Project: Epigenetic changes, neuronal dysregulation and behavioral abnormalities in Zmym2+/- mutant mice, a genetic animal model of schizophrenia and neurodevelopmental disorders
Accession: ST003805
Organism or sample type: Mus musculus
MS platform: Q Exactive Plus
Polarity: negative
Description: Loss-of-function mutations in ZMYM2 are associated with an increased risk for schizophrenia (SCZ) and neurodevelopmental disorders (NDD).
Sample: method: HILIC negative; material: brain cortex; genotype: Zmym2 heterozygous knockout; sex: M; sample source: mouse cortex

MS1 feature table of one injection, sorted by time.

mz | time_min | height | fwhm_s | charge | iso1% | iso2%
123.992 | 15.27 | 2.6e5 | 3 | - | - | -
136.937 | 15.27 | 1.9e5 | 6 | - | - | -
130.087 | 15.28 | 1.3e5 | 46 | - | - | -
123.012 | 15.28 | 3.6e5 | 7 | - | - | -
139.015 | 15.29 | 1.1e6 | 1 | - | - | -
124.999 | 15.29 | 2.3e5 | 4 | - | - | -
139.015 | 15.30 | 1.1e6 | 2 | - | - | -
122.976 | 15.31 | 7.1e5 | 1 | - | - | -
123.992 | 15.32 | 3.0e5 | 6 | - | - | -
124.999 | 15.32 | 2.2e5 | 2 | - | - | -
122.976 | 15.33 | 6.1e5 | 1 | - | - | -
254.961 | 15.33 | 1.5e5 | 81 | - | - | -
97.988 | 15.34 | 1.2e5 | 8 | - | - | -
139.015 | 15.34 | 1.2e6 | 3 | - | - | -
123.057 | 15.35 | 1.5e5 | 4 | - | - | -
122.976 | 15.37 | 6.7e5 | 8 | - | - | -
123.012 | 15.37 | 5.1e5 | 6 | - | - | -
77.970 | 15.37 | 3.3e5 | 2 | - | - | -
77.970 | 15.40 | 3.4e5 | 3 | - | - | -
123.992 | 15.40 | 2.5e5 | 2 | - | - | -
139.015 | 15.40 | 1.1e6 | 3 | - | - | -
110.993 | 15.40 | 1.1e5 | 17 | - | - | -
73.030 | 15.41 | 2.8e5 | 17 | - | - | -
95.980 | 15.41 | 1.7e5 | 9 | - | - | -
123.012 | 15.41 | 5.8e5 | 2 | - | - | -
123.056 | 15.41 | 1.6e5 | 2 | - | - | -
136.937 | 15.42 | 1.9e5 | 9 | - | - | -
97.988 | 15.42 | 1.1e5 | 6 | - | - | -
123.012 | 15.46 | 6.4e5 | 3 | - | - | -
89.024 | 15.47 | 3.5e5 | 19 | - | - | -
124.999 | 15.47 | 2.4e5 | 8 | - | - | -
123.057 | 15.48 | 1.7e5 | 6 | - | - | -
122.976 | 15.48 | 5.4e5 | 6 | 1 | 4 | -
136.937 | 15.48 | 1.6e5 | 2 | - | - | -
97.988 | 15.49 | 1.1e5 | 3 | - | - | -
123.012 | 15.50 | 8.2e5 | 3 | - | - | -
97.988 | 15.50 | 1.1e5 | 4 | - | - | -
95.980 | 15.52 | 1.6e5 | 5 | - | - | -
123.992 | 15.53 | 2.5e5 | 8 | - | - | -
136.937 | 15.53 | 1.5e5 | 3 | - | - | -
123.012 | 15.55 | 8.4e5 | 3 | - | - | -
95.980 | 15.55 | 1.4e5 | 1 | - | - | -
136.937 | 15.57 | 1.6e5 | 3 | - | - | -
123.057 | 15.58 | 1.8e5 | 4 | - | - | -
100.934 | 15.58 | 1.4e5 | 20 | - | - | -
77.970 | 15.58 | 3.7e5 | 4 | - | - | -
73.030 | 15.59 | 2.7e5 | 10 | - | - | -
123.012 | 15.60 | 9.6e5 | 2 | - | - | -
123.992 | 15.60 | 2.4e5 | 7 | - | - | -
124.999 | 15.60 | 2.4e5 | 3 | - | - | -
95.980 | 15.60 | 1.4e5 | 4 | - | - | -
123.056 | 15.62 | 1.9e5 | 1 | - | - | -
97.988 | 15.62 | 1.3e5 | 11 | - | - | -
109.996 | 15.62 | 2.3e5 | 28 | - | - | -
193.054 | 15.63 | 2.6e5 | 110 | - | - | -
100.934 | 15.63 | 1.3e5 | 4 | - | - | -
123.012 | 15.64 | 1.1e6 | 2 | - | - | -
122.976 | 15.64 | 4.0e5 | 6 | - | - | -
176.047 | 15.65 | 7.2e5 | 91 | - | - | -
124.999 | 15.66 | 2.5e5 | 3 | - | - | -
136.937 | 15.66 | 1.6e5 | 4 | - | - | -
139.015 | 15.66 | 1.2e6 | 8 | - | - | -
209.067 | 15.66 | 1.3e5 | 71 | - | - | -
119.017 | 15.68 | 4.7e5 | 49 | - | - | -
123.012 | 15.69 | 1.3e6 | 4 | - | - | -
156.944 | 15.69 | 6.7e5 | 18 | - | - | -
77.970 | 15.69 | 4.3e5 | 11 | - | - | -
91.985 | 15.69 | 1.4e5 | 18 | - | - | -
115.921 | 15.69 | 1.1e5 | 5 | - | - | -
110.993 | 15.69 | 1.7e5 | 18 | - | - | -
124.999 | 15.69 | 2.5e5 | 1 | - | - | -
139.015 | 15.70 | 1.2e6 | 2 | - | - | -
257.047 | 15.71 | 1.2e5 | 36 | - | - | -
123.012 | 15.72 | 1.4e6 | 2 | - | - | -
208.069 | 15.73 | 1.4e5 | 74 | - | - | -
123.056 | 15.73 | 2.5e5 | 3 | - | - | -
246.941 | 15.75 | 4.0e5 | 84 | - | - | -
97.988 | 15.75 | 1.2e5 | 6 | - | - | -
78.967 | 15.75 | 3.1e5 | 37 | - | - | -
124.999 | 15.75 | 2.6e5 | 3 | - | - | -
123.012 | 15.76 | 1.3e6 | 1 | - | - | -
139.015 | 15.76 | 1.2e6 | 3 | - | - | -
177.040 | 15.76 | 3.5e5 | 85 | - | - | -
123.992 | 15.77 | 2.6e5 | 7 | - | - | -
123.012 | 15.77 | 1.4e6 | 2 | - | - | -
73.030 | 15.79 | 2.6e5 | 8 | - | - | -
136.937 | 15.80 | 1.5e5 | 4 | - | - | -
123.992 | 15.80 | 2.6e5 | 2 | - | - | -
91.985 | 15.80 | 1.5e5 | 5 | - | - | -
123.057 | 15.81 | 2.8e5 | 4 | - | - | -
110.993 | 15.81 | 2.0e5 | 9 | - | - | -
139.015 | 15.81 | 1.2e6 | 4 | - | - | -
176.043 | 15.81 | 5.1e5 | 54 | - | - | -
95.980 | 15.81 | 1.4e5 | 18 | - | - | -
77.970 | 15.82 | 4.4e5 | 3 | - | - | -
123.992 | 15.82 | 2.7e5 | 2 | - | - | -
160.912 | 15.82 | 1.4e5 | 64 | - | - | -
124.999 | 15.83 | 2.4e5 | 1 | - | - | -
146.966 | 15.84 | 2.9e5 | 25 | - | - | -
194.940 | 15.85 | 1.5e5 | 31 | - | - | -
